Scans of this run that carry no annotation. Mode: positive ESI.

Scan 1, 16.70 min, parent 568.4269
intense | 568.4272 / 476.3647 / 145.1007 / 119.0852
moderate | 477.3680 / 209.1321 / 197.1322 / 185.1317 / 183.1164 / 175.1476 / 173.1320 / 171.1162 / 159.1162 / 157.1006 / 147.1163 / 135.1164 / 133.1007 / 131.0853 / 121.1007 / 107.0851 / 105.0696 / 93.0697

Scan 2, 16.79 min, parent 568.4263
intense | 568.4267 / 476.3639 / 119.0851
moderate | 477.3678 / 209.1317 / 197.1317 / 183.1159 / 175.1474 / 173.1317 / 171.1160 / 159.1161 / 157.1005 / 147.1161 / 145.1005 / 143.0849 / 135.1164 / 133.1005 / 131.0849 / 121.1005 / 107.0850 / 105.0695 / 93.0695

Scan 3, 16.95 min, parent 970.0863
intense | 633.1915 / 632.1958 / 631.1924 / 629.1948 / 378.9468 / 376.9491 / 310.3098
moderate | 967.4669 / 966.4686 / 658.2035 / 634.1924 / 630.1989 / 405.9568 / 380.9455 / 361.9212 / 311.3134 / 278.8835 / 276.8858 / 127.0971 / 110.0709
faint | 656.2067 / 294.8779

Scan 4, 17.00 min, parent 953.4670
intense | 953.4677 / 951.4682 / 282.2787 / 127.0972 / 110.0708
moderate | 672.1934 / 137.0807 / 98.0709
faint | 674.1941 / 673.1989 / 670.1981 / 645.2195 / 627.2126 / 575.1680 / 573.1902 / 572.1904 / 563.2649 / 556.1913 / 555.1885 / 283.2821 / 128.1004 / 111.0739

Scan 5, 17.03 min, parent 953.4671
intense | 953.4669 / 951.4692 / 282.2783 / 127.0973 / 110.0708
moderate | 672.1943 / 98.0706
faint | 729.2538 / 674.1933 / 673.1981 / 671.1999 / 670.1956 / 645.2205 / 627.2078 / 577.1650 / 575.1662 / 573.1808 / 572.1899 / 555.1862 / 283.2817 / 137.0811 / 111.0733

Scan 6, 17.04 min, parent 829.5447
intense | 184.0728
moderate | 829.5443 / 185.0763 / 168.0777
faint | 826.6599 / 825.6570 / 439.2852 / 204.0869

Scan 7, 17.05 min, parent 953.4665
intense | 953.4680 / 951.4694 / 282.2789 / 127.0974 / 110.0709
moderate | 672.1952 / 98.0710
faint | 674.1948 / 673.1993 / 671.2000 / 670.1970 / 645.2202 / 627.2079 / 577.1652 / 575.1679 / 573.1813 / 572.1905 / 555.1882 / 283.2821 / 137.0816 / 128.1004 / 111.0737

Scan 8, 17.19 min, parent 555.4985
intense | 555.4995 / 110.0709
moderate | 553.5002 / 552.4982 / 85.0280
faint | 127.0971 / 124.0864 / 111.0737 / 98.0710

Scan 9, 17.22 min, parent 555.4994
intense | 555.4989 / 110.0708
faint | 553.5024 / 552.4984 / 127.0974 / 111.0737 / 98.0708 / 85.0282

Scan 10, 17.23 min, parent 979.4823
intense | 979.4830 / 977.4849 / 127.0972 / 110.0709
moderate | 308.2945 / 282.2791 / 137.0819 / 98.0711
faint | 698.2104 / 672.1970 / 643.2091 / 128.1005

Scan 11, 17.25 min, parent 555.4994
intense | 555.4997 / 110.0709
faint | 553.5030 / 552.4998 / 127.0975 / 111.0735 / 98.0708

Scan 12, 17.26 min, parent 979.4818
intense | 979.4833 / 977.4857 / 127.0974 / 110.0710
moderate | 698.2115 / 308.2941 / 282.2789 / 98.0710
faint | 700.2076 / 696.2133 / 672.1930 / 575.1685 / 283.2822 / 137.0818 / 111.0741

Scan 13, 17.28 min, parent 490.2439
intense | 490.2447 / 110.0709
moderate | 282.2790 / 127.0973 / 98.0710
faint | 378.1368 / 350.9516 / 95.0844

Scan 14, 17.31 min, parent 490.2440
intense | 490.2442 / 110.0706
moderate | 282.2787 / 127.0972 / 98.0707
faint | 378.1385 / 350.9529 / 111.0745 / 95.0849

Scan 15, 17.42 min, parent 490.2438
intense | 490.2439 / 110.0706
moderate | 282.2775 / 127.0975 / 98.0706
faint | 378.1366 / 350.9519 / 137.0813

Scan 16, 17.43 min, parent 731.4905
intense | 184.0722
moderate | 731.4899 / 486.4653
faint | 729.4915 / 487.4695 / 124.9990

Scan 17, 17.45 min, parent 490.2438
intense | 490.2435 / 110.0706
moderate | 282.2776 / 127.0970 / 98.0704
faint | 378.1379 / 377.1364 / 350.9518 / 111.0735 / 109.1002 / 95.0850

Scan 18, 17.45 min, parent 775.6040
intense | 204.0855 / 184.0721
moderate | 572.5232 / 186.0751 / 168.0645 / 138.0540 / 126.0539
faint | 573.5270 / 205.0888 / 185.0755 / 144.0647 / 104.1063

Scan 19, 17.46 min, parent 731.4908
intense | 184.0722
moderate | 731.4893 / 729.4907 / 486.4651
faint | 487.4687 / 303.0872 / 301.0899 / 246.0299 / 244.0319

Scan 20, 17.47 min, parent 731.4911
intense | 184.0721
moderate | 731.4893 / 729.4909 / 486.4652
faint | 487.4688 / 303.0876 / 301.0896 / 246.0298 / 244.0317 / 124.9989 / 86.0959

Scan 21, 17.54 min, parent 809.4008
intense | 809.4011 / 807.4019 / 184.0725
moderate | 86.0962
faint | 805.6509 / 486.4662 / 380.9986 / 379.0003 / 323.9414 / 321.9421 / 185.0765

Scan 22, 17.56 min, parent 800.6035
intense | 800.6032 / 184.0728 / 104.1065
moderate | 132.1013
faint | 178.1072 / 105.1095 / 86.0962

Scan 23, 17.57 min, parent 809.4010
intense | 809.4014 / 807.4037 / 184.0729
faint | 486.4656 / 382.9984 / 380.9985 / 378.9996 / 325.9384 / 323.9407 / 321.9435 / 185.0761 / 168.0780 / 86.0961

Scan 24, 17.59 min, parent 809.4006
intense | 809.4017 / 807.4031 / 184.0724
moderate | 323.9410
faint | 487.4699 / 486.4649 / 382.9962 / 380.9991 / 379.0021 / 325.9382 / 321.9428 / 185.0759 / 168.0778 / 86.0957

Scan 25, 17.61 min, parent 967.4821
intense | 967.4822 / 965.4841 / 127.0971 / 110.0707
moderate | 296.2942 / 282.2784 / 98.0708
faint | 686.2099 / 684.2100 / 672.1945 / 184.0725 / 137.0814 / 112.0865 / 111.0739

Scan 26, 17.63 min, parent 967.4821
intense | 967.4832 / 965.4848 / 282.2783 / 127.0975 / 110.0707
moderate | 296.2934 / 98.0713
faint | 686.2123 / 684.2114 / 672.1931 / 184.0737 / 137.0823 / 128.1001 / 112.0868 / 111.0733

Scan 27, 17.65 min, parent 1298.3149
intense | 1298.3145 / 1296.3177 / 127.0973 / 110.0708
moderate | 98.0714
faint | 1295.3215 / 1294.3207 / 959.4218 / 137.0821 / 128.1008 / 125.0811

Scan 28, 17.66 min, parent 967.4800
intense | 967.4822 / 965.4837 / 127.0972 / 110.0708
moderate | 296.2939 / 282.2791 / 112.0864 / 98.0708
faint | 688.2108 / 686.2098 / 684.2102 / 672.1971 / 670.1964 / 643.1915 / 283.2815 / 184.0730 / 137.0813 / 111.0737

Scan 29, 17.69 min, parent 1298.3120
intense | 1298.3147 / 1296.3163 / 127.0971 / 110.0708
moderate | 98.0709
faint | 1295.3219 / 1294.3203 / 961.4156 / 959.4229 / 957.4219 / 876.3822 / 422.9360 / 376.9310 / 137.0818 / 128.0995 / 125.0816 / 111.0732

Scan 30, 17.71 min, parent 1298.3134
intense | 1298.3136 / 1296.3153 / 127.0973 / 110.0708
moderate | 98.0710
faint | 1295.3207 / 1294.3177 / 959.4154 / 422.9349 / 376.9312 / 137.0814 / 128.0999 / 125.0817 / 111.0735

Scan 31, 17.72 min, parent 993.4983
intense | 993.5002 / 991.5012 / 127.0973 / 110.0708
moderate | 659.2260 / 657.2261 / 322.3104 / 282.2786 / 98.0709
faint | 672.1953 / 658.2298 / 591.2617 / 378.9476 / 376.9493 / 361.9203 / 278.8839 / 137.0819 / 128.1000 / 111.0733

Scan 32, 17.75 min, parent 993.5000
intense | 993.4991 / 991.5009 / 127.0974 / 110.0711
moderate | 659.2255 / 657.2263 / 322.3107 / 282.2786 / 98.0712
faint | 712.2247 / 672.1947 / 378.9475 / 376.9507 / 308.2940 / 278.8826 / 137.0818 / 128.1004

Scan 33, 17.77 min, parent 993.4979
intense | 993.5004 / 991.5016 / 127.0975 / 110.0710
moderate | 659.2260 / 657.2273 / 338.3425 / 322.3110 / 282.2792 / 98.0709
faint | 712.2245 / 672.1948 / 378.9480 / 376.9503 / 310.3116 / 294.2806 / 137.0824 / 111.0739

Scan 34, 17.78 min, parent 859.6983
intense | 204.0868 / 184.0731
moderate | 186.0763 / 138.0544
faint | 859.7002 / 656.6196 / 441.2983 / 205.0887 / 185.0766 / 168.0651 / 126.0547

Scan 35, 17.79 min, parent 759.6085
intense | 204.0864 / 184.0730 / 138.0546
moderate | 557.5339 / 556.5308 / 186.0759 / 168.0652 / 126.0546
faint | 538.5207 / 300.2903 / 282.2792 / 205.0896 / 185.0762 / 144.0653 / 86.0961

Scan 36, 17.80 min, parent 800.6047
intense | 184.0730
moderate | 800.6060 / 104.1070
faint | 797.6256 / 797.4033 / 204.0868 / 185.0763 / 146.9824 / 132.1017 / 86.0962

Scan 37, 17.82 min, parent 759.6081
intense | 556.5303 / 204.0862 / 184.0729 / 138.0544
moderate | 557.5337 / 186.0757 / 168.0651 / 144.0650 / 126.0545
faint | 538.5201 / 300.2897 / 282.2792 / 264.2683 / 205.0897 / 185.0762 / 139.0576 / 124.9996 / 86.0962

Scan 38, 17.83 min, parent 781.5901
intense | 781.5933 / 184.0730
moderate | 185.0769
faint | 778.6255 / 146.9814 / 104.1065

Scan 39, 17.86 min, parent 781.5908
intense | 781.5936 / 184.0729
moderate | 185.0759
faint | 778.6300 / 186.0775 / 168.0779 / 146.9813 / 124.9990 / 104.1073

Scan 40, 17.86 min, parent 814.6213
intense | 184.0729
moderate | 814.6214 / 104.1066
faint | 812.6487 / 535.2706 / 185.0762 / 168.0779 / 132.1011

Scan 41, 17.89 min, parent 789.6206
intense | 204.0862 / 184.0728
moderate | 138.0547
faint | 586.5407 / 186.0756 / 185.0765 / 168.0652 / 126.0544

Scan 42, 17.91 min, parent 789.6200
intense | 204.0859 / 184.0724
moderate | 138.0545
faint | 586.5388 / 205.0888 / 186.0757 / 185.0767 / 168.0647 / 126.0543

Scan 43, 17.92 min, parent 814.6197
intense | 184.0727
moderate | 814.6208 / 104.1069
faint | 812.6110 / 811.6061 / 535.2697 / 185.0758 / 168.0778 / 132.1011 / 86.0960

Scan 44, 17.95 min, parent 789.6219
intense | 204.0860 / 184.0726
moderate | 138.0543
faint | 786.6287 / 586.5400 / 205.0890 / 186.0758 / 185.0759 / 168.0650 / 126.0543

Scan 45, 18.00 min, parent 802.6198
intense | 802.6188 / 184.0727 / 104.1066
moderate | 132.1013
faint | 800.6158 / 204.0859 / 185.0760 / 178.1063 / 86.0960

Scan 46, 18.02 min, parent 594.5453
intense | 594.5445 / 85.0280

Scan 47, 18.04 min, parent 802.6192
intense | 802.6191 / 184.0727 / 132.1015 / 104.1066
faint | 800.6193 / 204.0859 / 185.0759 / 178.1070 / 105.1097 / 86.0964

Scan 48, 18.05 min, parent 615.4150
intense | 615.4152 / 205.0600
moderate | 207.0756
faint | 584.3931 / 583.3900 / 392.3385 / 391.3361 / 206.0637

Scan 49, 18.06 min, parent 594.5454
intense | 594.5446 / 85.0281
faint | 592.4713 / 420.4584 / 144.1022

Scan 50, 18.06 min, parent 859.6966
intense | 204.0861 / 184.0728
moderate | 186.0754 / 168.0650 / 138.0542 / 126.0541
faint | 859.6982 / 856.7139 / 657.6224 / 656.6190 / 583.2927 / 582.2834 / 205.0891 / 185.0762

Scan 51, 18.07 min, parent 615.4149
intense | 615.4150 / 205.0601
moderate | 207.0758 / 206.0637
faint | 583.3896 / 391.3355

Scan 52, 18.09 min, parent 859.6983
intense | 204.0860 / 184.0727
moderate | 656.6193 / 186.0761 / 168.0653 / 138.0543 / 126.0540
faint | 859.6979 / 657.6218 / 583.2892 / 582.2858 / 205.0895 / 185.0763 / 144.0652

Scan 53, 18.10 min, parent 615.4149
intense | 615.4157 / 205.0602
moderate | 207.0756 / 206.0640
faint | 584.3928 / 583.3896 / 391.3359

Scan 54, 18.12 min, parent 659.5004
intense | 659.5010 / 263.1250
moderate | 657.5486 / 656.5480 / 446.3481 / 264.1289 / 236.1493
faint | 447.3503 / 428.3368 / 232.0754

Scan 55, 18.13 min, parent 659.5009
intense | 659.5011 / 263.1253
moderate | 656.5450 / 446.3479 / 264.1284 / 236.1485
faint | 657.5485 / 447.3505 / 232.0757

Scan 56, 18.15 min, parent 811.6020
intense | 811.6033 / 184.0729
faint | 535.2695 / 185.0779 / 168.0782

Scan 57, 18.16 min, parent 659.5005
intense | 659.5007 / 263.1249
moderate | 656.5469 / 446.3477 / 264.1278
faint | 657.5502 / 447.3510 / 236.1487

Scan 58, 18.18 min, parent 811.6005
intense | 811.6024 / 184.0728
faint | 535.2701 / 185.0766 / 146.9814 / 110.0709

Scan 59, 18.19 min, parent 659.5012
intense | 659.5005 / 263.1249
moderate | 264.1284
faint | 656.5445 / 446.3482 / 236.1492

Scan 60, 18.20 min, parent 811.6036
intense | 811.6033 / 184.0730
faint | 535.2704 / 185.0757 / 168.0773 / 110.0704

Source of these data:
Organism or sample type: Pseudoceratina (sponge)
Run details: method: C18 reversed phase, positive ESI, Bruker ImpactII Qq-TOF; extract: dichloromethane-methanol (1:1); material: frozen sponge tissue; setting: Solomon Islands
Title: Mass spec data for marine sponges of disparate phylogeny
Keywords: Marine sponge, Natural products
MassIVE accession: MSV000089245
